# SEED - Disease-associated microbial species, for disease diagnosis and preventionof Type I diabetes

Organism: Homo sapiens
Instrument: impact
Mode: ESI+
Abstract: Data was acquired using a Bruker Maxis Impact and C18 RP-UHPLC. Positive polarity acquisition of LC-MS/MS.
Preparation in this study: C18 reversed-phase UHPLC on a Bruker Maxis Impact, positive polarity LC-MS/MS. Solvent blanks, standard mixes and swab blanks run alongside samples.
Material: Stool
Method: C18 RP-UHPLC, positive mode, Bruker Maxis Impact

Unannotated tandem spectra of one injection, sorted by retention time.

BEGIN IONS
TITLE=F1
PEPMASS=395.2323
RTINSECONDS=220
105.035 70
107.050 54
124.087 36
149.062 35
160.115 38
193.084 29
197.015 37
204.046 32
204.104 34
215.026 53
267.058 50
285.069 57
393.194 100
393.226 66
END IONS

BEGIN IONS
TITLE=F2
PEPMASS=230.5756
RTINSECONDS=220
77.040 10
95.050 13
105.035 100
106.039 10
149.062 45
150.065 6
160.994 19
163.030 7
179.005 42
181.041 5
197.015 75
198.019 7
215.026 100
216.030 10
END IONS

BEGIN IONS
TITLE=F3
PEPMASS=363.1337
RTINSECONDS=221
105.035 100
107.051 58
137.063 40
149.061 27
179.005 36
197.015 63
215.027 64
230.074 40
267.060 47
285.068 58
331.051 30
347.194 53
349.204 71
361.183 62
END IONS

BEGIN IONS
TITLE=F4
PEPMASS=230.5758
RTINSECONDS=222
77.040 9
95.050 10
105.036 100
106.039 9
149.062 44
150.065 5
160.994 20
163.031 9
179.005 44
181.041 5
197.016 76
198.019 6
215.026 99
216.030 10
END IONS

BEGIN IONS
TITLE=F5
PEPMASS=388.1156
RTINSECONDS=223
105.035 39
149.062 14
153.057 16
160.994 9
163.031 10
179.004 22
181.052 100
182.056 15
185.086 12
197.017 40
215.026 59
267.058 32
282.089 13
285.068 40
END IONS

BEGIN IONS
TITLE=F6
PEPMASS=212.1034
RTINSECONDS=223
77.040 7
95.050 10
105.035 100
106.039 11
149.062 47
150.066 6
END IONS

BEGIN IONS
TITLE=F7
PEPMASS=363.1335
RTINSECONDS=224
98.977 36
105.036 97
179.005 37
186.066 86
195.072 93
197.015 75
199.078 35
215.026 100
223.080 36
237.096 43
267.059 44
285.069 72
349.202 61
353.111 85
END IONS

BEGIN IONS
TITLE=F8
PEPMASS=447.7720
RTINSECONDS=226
89.061 100
133.088 91
177.115 47
181.054 31
233.081 63
259.120 37
277.099 36
289.108 54
301.100 57
433.228 44
433.251 44
445.206 56
445.245 80
446.229 38
END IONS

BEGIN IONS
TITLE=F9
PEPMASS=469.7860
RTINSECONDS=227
89.061 23
124.083 7
133.088 27
144.078 8
177.114 13
251.129 7
261.112 11
267.126 9
301.103 12
351.185 7
449.259 9
451.272 10
467.267 100
468.271 34
END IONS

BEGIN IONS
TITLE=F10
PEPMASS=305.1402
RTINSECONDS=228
111.045 12
135.119 14
150.059 12
153.129 14
163.114 21
180.105 11
181.126 26
217.081 13
235.090 11
245.071 14
288.200 14
301.100 13
303.124 12
305.140 100
END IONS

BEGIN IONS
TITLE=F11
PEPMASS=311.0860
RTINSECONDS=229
92.051 20
108.046 37
154.064 10
155.072 9
156.014 41
156.079 100
157.083 5
173.061 7
218.027 10
230.084 5
245.108 13
275.217 5
293.227 5
311.086 19
END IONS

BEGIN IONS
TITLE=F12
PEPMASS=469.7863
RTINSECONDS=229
89.061 12
133.087 10
177.115 6
251.129 5
261.110 7
344.180 7
345.178 4
351.180 6
409.224 4
447.105 7
449.257 9
451.273 8
467.267 100
468.271 27
END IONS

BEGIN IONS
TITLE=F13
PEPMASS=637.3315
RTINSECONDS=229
321.174 5
323.151 14
323.185 4
335.189 10
343.171 41
344.178 100
345.181 24
469.263 23
470.269 7
512.246 15
513.250 5
633.850 22
634.350 14
637.332 50
END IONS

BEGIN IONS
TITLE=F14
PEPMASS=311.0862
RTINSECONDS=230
92.051 23
108.046 39
127.053 4
141.055 4
154.063 12
155.071 9
156.014 40
156.080 100
157.082 6
173.062 8
218.027 9
230.084 5
245.108 12
311.086 18
END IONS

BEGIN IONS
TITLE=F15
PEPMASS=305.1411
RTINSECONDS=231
107.086 8
131.088 4
151.041 7
156.083 4
180.104 8
181.056 5
201.045 4
215.028 5
217.076 8
272.206 7
288.201 8
290.217 7
303.125 9
305.141 100
END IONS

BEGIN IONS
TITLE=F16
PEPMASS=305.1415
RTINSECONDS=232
123.082 9
148.080 9
179.133 17
180.105 12
199.066 6
215.028 7
217.078 7
260.206 7
272.204 10
288.200 45
289.206 9
290.216 14
303.125 8
305.142 100
END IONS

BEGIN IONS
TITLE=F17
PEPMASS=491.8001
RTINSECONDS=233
89.060 3
128.074 12
133.086 3
177.114 2
180.104 4
249.152 2
267.162 4
279.162 3
303.144 3
474.365 100
475.367 22
476.371 4
489.272 6
490.268 3
END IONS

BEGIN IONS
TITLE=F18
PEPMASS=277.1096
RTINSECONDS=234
109.055 12
123.083 13
145.105 6
160.115 7
162.091 9
166.053 23
198.936 8
216.942 8
217.066 7
229.066 24
234.956 49
252.965 20
275.110 21
277.110 100
END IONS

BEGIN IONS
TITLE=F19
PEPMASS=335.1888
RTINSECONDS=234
105.034 1
149.062 3
150.066 1
165.094 1
181.052 2
215.025 1
229.081 1
283.092 1
317.178 1
318.214 1
319.191 1
333.173 5
333.216 1
335.189 100
END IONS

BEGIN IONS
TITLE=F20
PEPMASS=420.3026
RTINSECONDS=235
109.104 32
142.126 40
155.110 28
160.137 25
173.122 21
180.102 21
181.053 39
196.139 38
229.147 100
294.142 46
377.145 34
403.224 27
417.236 18
420.300 41
END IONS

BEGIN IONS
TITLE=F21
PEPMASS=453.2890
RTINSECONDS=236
249.151 8
251.129 3
259.088 4
277.101 4
335.153 2
433.227 3
433.262 4
435.244 2
435.280 3
450.230 2
450.260 3
451.240 46
451.273 60
453.289 100
END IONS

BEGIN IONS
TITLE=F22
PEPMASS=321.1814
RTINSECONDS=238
108.081 34
126.094 19
136.077 29
150.094 46
168.105 22
241.078 37
255.097 20
259.090 95
277.102 100
281.074 23
299.087 44
317.095 38
319.157 90
319.192 23
END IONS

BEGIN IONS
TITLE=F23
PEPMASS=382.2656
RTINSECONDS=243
179.134 3
220.103 2
261.129 1
262.222 6
290.217 63
291.220 11
292.223 2
308.229 14
309.230 2
364.257 3
365.199 1
379.213 2
380.221 4
382.266 100
END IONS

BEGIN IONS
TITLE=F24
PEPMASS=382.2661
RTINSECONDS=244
109.065 7
123.043 14
167.071 10
220.099 15
261.128 20
290.216 65
291.222 15
308.224 13
363.228 12
365.203 12
379.217 17
380.186 10
380.220 35
382.267 100
END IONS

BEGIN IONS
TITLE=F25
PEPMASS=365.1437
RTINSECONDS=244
149.063 24
165.059 15
165.091 15
167.073 20
225.114 14
249.114 50
307.157 15
331.244 15
347.191 16
349.205 41
349.253 35
363.185 100
363.218 54
365.144 72
END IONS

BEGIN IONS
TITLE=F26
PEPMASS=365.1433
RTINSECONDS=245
123.045 15
135.047 13
149.062 21
154.127 15
165.058 20
166.064 13
167.074 21
249.115 54
291.125 16
349.207 37
349.255 20
363.184 100
363.220 43
365.146 48
END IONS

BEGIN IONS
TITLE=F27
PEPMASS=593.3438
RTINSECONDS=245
126.094 3
166.091 3
180.106 2
343.172 17
344.180 33
345.187 46
346.191 8
468.258 7
469.265 8
470.274 100
471.278 24
472.279 3
591.325 2
593.345 17
END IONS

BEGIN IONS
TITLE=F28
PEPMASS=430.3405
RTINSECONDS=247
100.079 2
107.088 2
126.095 2
128.073 18
129.077 2
153.094 1
156.106 2
161.136 4
255.216 1
273.227 3
326.163 3
383.133 1
401.146 3
430.340 100
END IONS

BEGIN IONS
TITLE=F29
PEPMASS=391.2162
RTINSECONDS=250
185.084 2
217.083 2
227.132 2
235.099 3
245.146 3
247.091 2
251.131 2
333.176 2
335.189 2
373.205 5
375.219 2
389.205 14
389.258 100
391.216 39
END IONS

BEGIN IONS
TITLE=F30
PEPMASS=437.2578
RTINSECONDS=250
119.088 1
125.099 2
180.105 1
181.054 3
229.080 1
245.153 1
335.191 3
353.112 2
417.235 4
417.268 4
419.247 3
434.254 4
435.244 100
437.258 89
END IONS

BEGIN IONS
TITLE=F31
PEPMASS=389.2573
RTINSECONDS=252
125.099 2
137.100 2
155.109 2
189.111 10
217.086 10
233.099 6
235.100 6
247.089 5
289.113 2
333.176 2
373.203 2
387.189 4
387.242 9
389.257 100
END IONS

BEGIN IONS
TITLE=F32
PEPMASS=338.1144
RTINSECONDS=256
85.030 3
95.088 3
119.090 2
121.067 3
125.098 3
133.103 3
147.120 3
215.024 2
271.089 5
289.101 4
321.263 2
335.189 36
336.192 100
338.118 4
END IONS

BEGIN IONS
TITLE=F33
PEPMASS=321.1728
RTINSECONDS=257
95.088 6
105.070 6
133.030 10
137.060 6
149.099 7
203.073 44
205.080 5
217.085 8
245.083 12
261.120 7
306.214 7
319.159 11
319.197 9
321.173 100
END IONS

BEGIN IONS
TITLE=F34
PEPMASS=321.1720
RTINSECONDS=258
107.049 14
107.088 11
133.031 12
136.078 7
137.062 9
165.080 9
175.029 8
203.070 46
204.075 7
245.084 17
249.152 7
319.160 16
319.194 21
321.172 100
END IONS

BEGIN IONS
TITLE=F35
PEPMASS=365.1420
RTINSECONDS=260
123.082 6
139.114 5
180.105 31
195.103 14
209.118 9
211.148 12
249.152 8
290.216 7
307.190 8
308.226 11
349.203 13
363.183 58
363.221 100
365.143 41
END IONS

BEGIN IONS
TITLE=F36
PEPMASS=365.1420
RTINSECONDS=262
105.033 7
149.060 6
149.100 6
209.119 10
211.149 5
249.153 6
259.138 11
277.183 6
307.189 7
308.228 8
349.202 8
363.186 39
363.218 100
365.141 40
END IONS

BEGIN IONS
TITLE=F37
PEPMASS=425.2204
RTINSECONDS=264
114.068 4
123.045 4
123.083 4
209.082 6
227.132 4
263.085 4
269.179 4
293.216 3
351.219 10
422.232 8
422.264 9
423.207 25
423.241 38
425.221 100
END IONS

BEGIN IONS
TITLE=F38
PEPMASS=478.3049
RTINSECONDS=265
125.099 5
180.106 4
261.112 6
380.337 100
381.341 36
382.346 4
398.346 38
399.351 12
457.265 4
460.310 8
475.268 33
475.329 16
476.274 15
476.329 6
END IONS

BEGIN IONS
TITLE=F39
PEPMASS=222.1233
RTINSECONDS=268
91.055 18
93.072 17
98.978 16
112.992 23
131.004 100
134.097 20
141.026 15
149.014 85
155.039 18
167.024 40
189.050 25
195.075 28
213.084 53
217.079 42
END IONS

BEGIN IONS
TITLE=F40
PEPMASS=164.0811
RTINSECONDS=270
77.039 19
78.042 2
79.055 1
84.960 2
95.050 27
96.054 2
105.036 100
106.039 7
107.079 1
141.027 2
END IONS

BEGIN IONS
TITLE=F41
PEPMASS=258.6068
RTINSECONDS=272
95.050 5
105.035 100
106.038 7
160.993 8
163.078 37
164.080 4
171.033 3
179.004 23
193.018 3
197.015 39
211.032 3
215.025 46
233.038 3
234.953 3
END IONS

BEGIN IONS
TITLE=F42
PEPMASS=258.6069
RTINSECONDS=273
105.035 100
106.038 6
133.019 4
160.993 9
163.077 39
164.081 5
179.004 16
191.059 3
197.015 38
198.019 4
215.025 49
216.028 5
233.037 4
234.953 5
END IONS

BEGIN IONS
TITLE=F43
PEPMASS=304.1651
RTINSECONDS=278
105.035 27
160.992 17
179.003 43
191.061 14
197.014 67
215.025 100
229.078 14
231.093 32
247.088 19
251.097 19
269.110 66
271.123 15
287.119 77
295.088 16
END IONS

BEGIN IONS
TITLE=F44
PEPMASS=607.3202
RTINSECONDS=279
180.104 8
261.113 9
269.110 7
277.219 8
287.119 9
351.188 12
353.233 8
366.143 8
369.198 40
370.202 10
387.209 100
388.212 21
605.335 11
607.319 18
END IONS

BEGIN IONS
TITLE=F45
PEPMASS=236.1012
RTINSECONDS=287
105.034 35
149.014 14
153.024 31
165.024 12
171.035 52
175.029 12
183.035 18
189.045 75
193.040 16
201.045 25
207.055 25
209.052 39
219.058 11
227.062 100
END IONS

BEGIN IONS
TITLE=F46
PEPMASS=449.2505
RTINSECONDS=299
191.106 9
193.122 19
249.111 6
249.148 9
279.209 6
290.213 12
307.151 6
333.096 13
333.204 10
351.217 13
446.256 9
447.237 66
447.272 58
449.251 100
END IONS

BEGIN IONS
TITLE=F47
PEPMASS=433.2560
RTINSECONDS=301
125.099 2
133.102 4
139.113 3
151.112 3
204.045 4
207.100 3
247.087 3
294.117 2
317.171 4
351.180 3
389.227 2
417.265 5
431.255 34
433.258 100
END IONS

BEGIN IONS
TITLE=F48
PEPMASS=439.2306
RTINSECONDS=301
109.064 4
125.096 5
133.101 3
141.068 3
145.100 5
149.098 4
153.091 4
233.081 4
247.087 4
249.147 9
265.150 4
436.276 100
437.275 38
439.233 53
END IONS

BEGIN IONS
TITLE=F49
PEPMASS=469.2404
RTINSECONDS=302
123.042 7
125.095 10
211.096 6
225.110 12
227.130 7
245.137 8
249.113 6
261.112 26
267.119 8
281.138 10
466.253 23
467.230 45
467.255 40
469.242 100
END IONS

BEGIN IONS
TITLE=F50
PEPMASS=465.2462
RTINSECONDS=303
125.096 10
133.065 8
149.058 6
217.145 6
227.127 6
241.143 6
245.137 9
249.110 45
250.116 6
259.155 9
305.137 19
462.256 16
463.266 93
465.247 100
END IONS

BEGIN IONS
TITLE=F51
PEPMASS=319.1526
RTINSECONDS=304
95.049 8
95.084 6
105.035 8
107.085 9
109.065 10
119.087 6
197.116 23
217.077 9
231.093 7
245.068 13
261.099 6
302.173 6
317.174 15
319.151 100
END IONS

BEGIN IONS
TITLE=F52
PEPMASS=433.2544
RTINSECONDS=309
125.097 5
127.113 4
155.107 4
227.128 5
295.230 4
319.188 7
333.164 4
333.202 4
335.185 11
417.221 4
417.259 10
431.209 16
431.240 36
433.256 100
END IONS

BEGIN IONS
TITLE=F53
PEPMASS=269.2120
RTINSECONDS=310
81.070 5
105.036 6
105.069 9
107.085 7
133.100 7
149.061 7
197.012 5
215.025 6
215.062 4
227.055 6
229.075 9
245.070 12
249.145 23
267.157 100
END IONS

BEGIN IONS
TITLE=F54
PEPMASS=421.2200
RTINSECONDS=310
211.096 3
227.127 2
233.115 5
245.074 2
251.129 2
263.082 2
303.157 2
401.264 2
403.281 2
418.227 4
418.260 5
419.131 2
419.240 100
421.222 16
END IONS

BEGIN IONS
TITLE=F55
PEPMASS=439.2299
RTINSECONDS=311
93.071 2
149.060 3
204.172 2
209.116 2
245.070 2
249.149 2
276.160 4
317.184 6
351.186 2
419.248 2
435.270 2
436.275 100
437.275 28
439.231 26
END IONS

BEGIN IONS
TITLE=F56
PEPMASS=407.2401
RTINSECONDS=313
95.086 6
105.032 5
107.087 5
114.065 5
125.097 5
133.098 5
135.080 5
149.059 5
245.072 11
259.085 5
263.082 17
387.168 11
405.224 100
407.239 83
END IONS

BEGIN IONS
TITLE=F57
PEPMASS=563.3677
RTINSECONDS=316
189.113 2
227.128 3
245.139 1
261.111 1
323.179 1
445.249 1
447.269 3
448.281 1
503.301 1
505.315 3
506.315 1
560.320 3
561.337 33
563.368 100
END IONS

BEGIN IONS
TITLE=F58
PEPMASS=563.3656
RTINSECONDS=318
125.096 2
227.127 3
251.125 2
267.155 2
323.181 2
363.213 2
421.255 2
445.254 2
447.270 4
503.298 2
505.311 3
560.322 4
561.337 38
563.365 100
END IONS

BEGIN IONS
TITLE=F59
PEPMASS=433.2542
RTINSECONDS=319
125.096 3
133.102 3
139.049 3
227.130 2
233.077 2
317.172 3
335.181 5
389.221 3
415.241 3
417.262 3
430.253 3
431.204 10
431.241 31
433.255 100
END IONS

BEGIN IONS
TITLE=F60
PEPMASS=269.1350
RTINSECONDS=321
81.071 4
93.069 5
95.048 5
133.103 4
149.060 4
153.021 4
215.019 5
215.053 5
217.075 5
231.053 4
249.147 25
250.147 6
267.156 100
269.136 5
END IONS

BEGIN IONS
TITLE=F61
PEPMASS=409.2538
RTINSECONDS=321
125.095 5
133.100 4
163.111 4
168.100 5
180.102 13
233.072 4
249.147 6
263.078 4
269.140 5
333.167 4
406.229 5
407.206 13
407.239 35
409.255 100
END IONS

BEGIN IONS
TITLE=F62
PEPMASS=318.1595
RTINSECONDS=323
83.085 7
105.033 19
138.091 8
149.058 51
150.062 33
180.101 100
181.105 10
206.047 15
224.059 44
225.050 6
240.056 13
242.069 51
243.079 8
245.065 7
END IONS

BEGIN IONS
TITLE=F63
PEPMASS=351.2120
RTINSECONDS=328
93.070 5
105.070 4
119.084 5
121.101 6
147.116 5
172.076 7
209.078 4
218.085 4
245.069 6
247.086 5
333.210 5
335.188 9
349.197 34
351.212 100
END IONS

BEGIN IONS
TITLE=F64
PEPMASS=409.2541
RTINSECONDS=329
107.085 2
123.081 2
223.130 2
233.071 2
269.133 4
309.166 2
335.183 2
353.196 5
367.181 2
371.209 5
385.187 2
406.228 3
407.236 16
409.254 100
END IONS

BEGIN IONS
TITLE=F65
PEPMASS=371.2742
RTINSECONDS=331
95.084 5
107.086 7
109.102 6
121.102 5
149.059 7
155.107 5
229.141 6
233.069 5
245.069 9
263.078 6
353.198 9
369.196 5
369.254 13
371.275 100
END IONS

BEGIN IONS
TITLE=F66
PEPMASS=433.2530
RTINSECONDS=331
105.069 3
107.085 3
125.095 3
133.064 44
134.069 5
137.044 3
149.096 4
263.077 5
333.165 5
351.177 3
389.217 2
430.282 3
431.238 33
433.253 100
END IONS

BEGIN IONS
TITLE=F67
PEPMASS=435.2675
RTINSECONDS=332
123.078 2
125.095 2
133.063 3
137.045 2
245.069 3
263.081 5
291.151 2
345.200 3
351.178 3
367.178 2
417.257 3
432.240 4
433.251 63
435.268 100
END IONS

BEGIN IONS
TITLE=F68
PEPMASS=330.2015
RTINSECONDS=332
93.069 9
95.086 11
105.032 21
107.084 5
109.100 6
119.083 5
121.101 6
133.100 7
149.059 54
245.066 8
263.080 6
265.214 5
328.249 6
330.202 100
END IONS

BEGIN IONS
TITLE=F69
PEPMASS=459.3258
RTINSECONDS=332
95.085 2
147.118 2
159.114 2
231.052 1
245.071 2
247.100 1
261.103 2
263.084 2
369.192 2
434.285 2
444.272 3
457.248 9
457.309 11
459.326 100
END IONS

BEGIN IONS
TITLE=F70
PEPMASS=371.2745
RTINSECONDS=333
95.085 7
107.085 5
111.079 4
125.094 6
147.043 9
147.079 4
149.058 10
215.104 4
233.066 4
245.068 10
255.083 4
263.079 6
369.258 18
371.274 100
END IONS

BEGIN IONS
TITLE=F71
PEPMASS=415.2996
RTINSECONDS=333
147.043 2
151.110 2
227.060 2
245.066 6
247.088 2
263.081 5
335.187 2
353.201 3
371.210 4
373.225 2
412.274 2
413.228 5
413.282 10
415.300 100
END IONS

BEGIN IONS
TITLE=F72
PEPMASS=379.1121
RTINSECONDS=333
81.070 4
107.086 6
109.064 4
109.100 4
121.100 6
133.100 7
145.102 4
149.059 6
163.109 6
215.126 4
245.072 7
377.194 9
377.228 30
379.112 100
END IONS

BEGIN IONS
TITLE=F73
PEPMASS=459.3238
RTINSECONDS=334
95.084 2
125.094 2
145.100 1
229.074 1
245.067 2
247.082 1
249.143 1
261.108 1
351.184 1
389.218 1
444.272 2
457.252 8
457.308 8
459.326 100
END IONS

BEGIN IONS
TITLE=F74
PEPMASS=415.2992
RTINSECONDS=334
121.100 2
125.096 2
133.099 2
217.080 3
263.080 3
335.157 2
335.189 4
353.197 8
371.210 7
389.218 2
413.185 3
413.226 3
413.284 16
415.300 100
END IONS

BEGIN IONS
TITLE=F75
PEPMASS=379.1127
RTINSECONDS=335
105.032 3
105.069 3
107.085 2
111.079 3
119.085 3
125.093 3
147.114 3
149.058 3
151.113 3
245.064 3
263.079 4
376.222 3
377.228 19
379.112 100
END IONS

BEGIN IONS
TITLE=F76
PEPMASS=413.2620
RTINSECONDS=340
125.094 6
203.067 4
217.072 5
245.067 9
247.088 9
261.102 5
263.079 7
351.185 5
353.199 8
371.208 7
385.188 6
410.255 5
411.167 6
411.247 100
END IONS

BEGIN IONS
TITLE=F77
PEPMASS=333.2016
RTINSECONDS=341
81.070 8
95.083 5
105.033 28
107.086 13
109.101 5
125.095 8
149.012 5
149.058 100
150.062 9
245.067 11
247.080 6
263.078 12
331.182 18
333.200 38
END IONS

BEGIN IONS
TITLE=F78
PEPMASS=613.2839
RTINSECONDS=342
227.126 27
245.068 18
263.077 26
285.102 9
301.093 16
425.180 80
426.184 19
443.192 13
453.175 28
454.177 10
455.189 13
471.185 13
611.332 53
613.283 100
END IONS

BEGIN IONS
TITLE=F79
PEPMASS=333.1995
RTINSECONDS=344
81.069 5
95.083 9
105.032 49
105.067 8
107.084 6
125.097 5
149.058 100
150.061 11
215.020 5
245.066 11
247.081 5
301.095 8
331.184 12
333.201 35
END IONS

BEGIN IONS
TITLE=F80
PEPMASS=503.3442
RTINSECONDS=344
125.095 3
149.059 6
195.101 3
233.076 2
259.130 13
267.157 3
303.156 6
317.169 33
318.176 7
333.162 2
500.272 2
501.277 27
501.330 45
503.347 100
END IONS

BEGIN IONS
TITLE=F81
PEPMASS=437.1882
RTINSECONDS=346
119.084 1
135.079 1
245.067 1
303.116 2
351.189 1
353.196 1
365.162 1
369.190 1
371.210 2
375.243 1
434.253 2
435.145 1
435.267 24
437.188 100
END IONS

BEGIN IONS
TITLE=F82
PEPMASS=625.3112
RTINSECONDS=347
125.095 2
189.111 2
211.092 8
227.125 5
415.226 2
437.210 28
438.212 7
477.985 2
539.999 7
558.009 3
622.020 62
623.023 15
623.345 2
625.311 100
END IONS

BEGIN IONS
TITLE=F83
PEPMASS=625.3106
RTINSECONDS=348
125.094 2
189.111 3
211.092 10
227.125 8
415.226 2
437.210 34
438.213 8
477.983 2
539.999 7
558.009 3
622.020 53
623.022 12
623.335 2
625.311 100
END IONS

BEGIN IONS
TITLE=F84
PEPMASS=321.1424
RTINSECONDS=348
81.069 7
97.099 11
107.085 8
125.095 10
171.031 10
183.029 6
189.042 19
207.055 9
209.046 15
227.056 39
245.067 100
246.071 13
263.077 72
319.186 6
END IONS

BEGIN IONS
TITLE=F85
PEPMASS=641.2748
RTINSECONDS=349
227.125 65
245.066 13
263.078 27
301.092 11
335.214 9
337.231 7
415.160 12
453.173 82
454.175 22
471.183 38
472.187 10
638.359 7
639.334 13
641.275 100
END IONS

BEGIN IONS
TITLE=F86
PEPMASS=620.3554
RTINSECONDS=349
125.095 22
171.100 20
189.111 42
227.126 94
381.128 35
397.217 62
415.228 59
437.207 34
477.984 43
539.998 100
558.008 30
585.321 23
617.356 59
618.360 25
END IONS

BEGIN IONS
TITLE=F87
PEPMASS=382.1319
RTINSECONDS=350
105.034 10
145.100 10
213.034 100
243.097 11
247.084 14
259.086 17
293.212 11
335.143 25
355.179 16
379.207 10
379.242 27
379.279 12
380.281 12
382.130 74
END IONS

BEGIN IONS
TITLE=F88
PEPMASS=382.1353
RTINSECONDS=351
109.102 15
119.084 13
121.026 16
133.102 13
145.097 15
159.117 17
195.004 15
213.034 100
245.065 18
259.087 17
293.206 21
335.142 23
355.175 14
379.245 25
END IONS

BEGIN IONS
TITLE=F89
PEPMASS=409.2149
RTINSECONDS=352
109.099 4
201.146 3
209.076 10
245.068 3
247.083 9
263.076 3
351.181 6
353.163 3
353.193 10
365.157 6
369.191 6
371.212 5
407.234 33
409.214 100
END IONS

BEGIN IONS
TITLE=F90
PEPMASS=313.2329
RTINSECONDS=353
81.069 15
91.054 9
93.070 8
95.048 9
95.083 9
105.032 41
105.068 10
107.084 8
109.100 11
147.115 14
149.058 100
179.142 12
277.211 8
295.223 8
END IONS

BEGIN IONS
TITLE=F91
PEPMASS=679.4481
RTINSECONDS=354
335.215 3
337.101 7
363.116 2
365.133 11
365.190 1
365.224 4
366.135 2
367.206 3
369.189 3
371.206 2
381.125 2
676.391 2
677.428 9
679.450 100
END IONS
